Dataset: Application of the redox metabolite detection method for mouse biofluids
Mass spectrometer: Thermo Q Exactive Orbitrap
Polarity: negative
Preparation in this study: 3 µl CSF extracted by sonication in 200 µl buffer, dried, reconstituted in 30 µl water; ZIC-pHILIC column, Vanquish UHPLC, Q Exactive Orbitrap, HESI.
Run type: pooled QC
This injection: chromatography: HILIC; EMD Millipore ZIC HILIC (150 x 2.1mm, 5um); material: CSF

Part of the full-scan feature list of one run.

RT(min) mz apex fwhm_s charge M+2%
2.77 256.046 7.1e4 11 - -
2.77 284.956 6.9e4 43 - -
2.77 126.012 6.4e4 14 - -
2.77 93.019 4.3e4 9 - -
2.77 337.980 4.0e4 13 - -
2.77 324.949 3.9e4 43 - -
2.77 396.948 3.7e4 27 - -
2.77 305.051 3.4e4 12 - -
2.77 199.134 2.7e4 60 - -
2.77 94.984 2.2e4 12 - -
2.80 280.903 2.4e4 18 - -
2.80 199.961 2.4e4 14 - -
2.80 105.056 2.2e4 21 - -
2.80 213.015 2.1e4 20 - -
2.80 133.014 1.9e4 6 - -
2.82 96.977 1.3e5 15 - -
2.82 138.056 2.4e4 11 - -
2.85 101.061 2.5e5 54 - -
2.85 125.036 1.6e5 14 - -
2.85 384.963 5.7e4 12 - -
2.85 93.019 4.7e4 8 - -
2.85 399.943 2.6e4 16 - -
2.85 244.946 2.5e4 9 - -
2.85 244.985 2.3e4 10 - -
2.85 91.040 2.2e4 6 - -
2.87 83.014 6.9e4 18 - -
2.87 181.991 5.1e4 56 - -
2.87 173.082 3.4e4 20 - -
2.87 165.992 3.2e4 44 - -
2.87 223.134 2.7e4 12 - -
2.87 238.128 1.9e4 18 - -
2.87 449.970 1.8e4 6 - -
2.89 397.947 1.9e5 17 1 -
2.89 298.943 5.3e4 3 - -
2.89 422.997 4.7e4 5 - -
2.89 442.932 4.6e4 9 - -
2.89 379.007 3.6e4 3 - -
2.89 364.991 2.8e4 5 - -
2.90 468.953 1.9e5 36 - -
2.90 307.960 1.5e5 43 - -
2.90 366.970 1.2e5 14 - -
2.90 154.963 1.0e5 6 - -
2.90 179.000 6.5e4 42 - -
2.90 178.999 4.8e4 44 - -
2.90 306.964 4.4e4 14 - -
2.90 219.969 4.0e4 48 - -
2.90 220.936 3.6e4 23 - -
2.90 121.983 3.4e4 42 - -
2.90 394.965 3.4e4 3 - -
2.90 126.976 3.4e4 41 - -
2.90 123.056 3.2e4 41 - -
2.90 151.993 2.5e4 17 - -
2.90 310.003 2.4e4 9 - -
2.90 154.947 2.3e4 8 - -
2.90 166.985 2.3e4 8 - -
2.90 97.983 2.2e4 17 - -
2.90 415.009 1.8e4 21 - -
2.90 490.881 1.8e4 7 - -
2.90 152.043 1.8e4 6 - -
2.92 98.001 6.0e4 14 - -
2.92 122.033 3.5e4 48 - -
2.92 183.103 2.7e4 20 - -
2.92 103.999 2.5e4 21 - -
2.92 199.983 2.2e4 15 - -
2.92 241.181 2.1e4 5 - -
2.92 212.002 2.0e4 17 - -
2.92 113.097 2.0e4 14 - -
2.95 204.051 2.9e4 14 - -
2.95 139.076 2.6e4 12 - -
2.95 381.374 2.1e4 11 - -
2.95 96.970 2.1e4 21 - -
2.95 179.071 1.8e4 9 - -
2.97 93.019 3.6e4 8 - -
2.97 134.047 3.2e4 30 - -
2.97 201.113 2.2e4 15 - -
2.97 225.150 2.1e4 12 - -
2.97 151.051 2.0e4 9 - -
3.00 96.977 1.4e5 9 - -
3.00 144.030 7.4e4 18 - -
3.00 90.971 5.0e4 175 - -
3.00 114.020 3.5e4 36 - -
3.00 94.977 2.8e4 11 - -
3.00 145.014 2.7e4 30 - -
3.00 108.022 2.1e4 8 - -
3.00 244.906 2.1e4 12 - -
3.00 141.056 1.9e4 8 - -
3.00 141.019 1.8e4 6 - -
3.00 464.992 1.8e4 12 - -
3.00 123.999 1.8e4 18 - -
3.02 114.936 1.1e5 21 - -
3.02 84.009 7.6e4 27 - -
3.02 178.984 7.0e4 32 - -
3.02 118.041 6.2e4 56 - -
3.02 190.036 2.8e4 15 - -
3.02 127.040 2.7e4 39 - -
3.02 167.038 2.6e4 21 - -
3.02 273.025 2.2e4 20 - -
3.02 77.970 2.1e4 30 - -
3.04 287.997 2.1e4 14 - -
3.05 105.019 1.9e5 20 - -
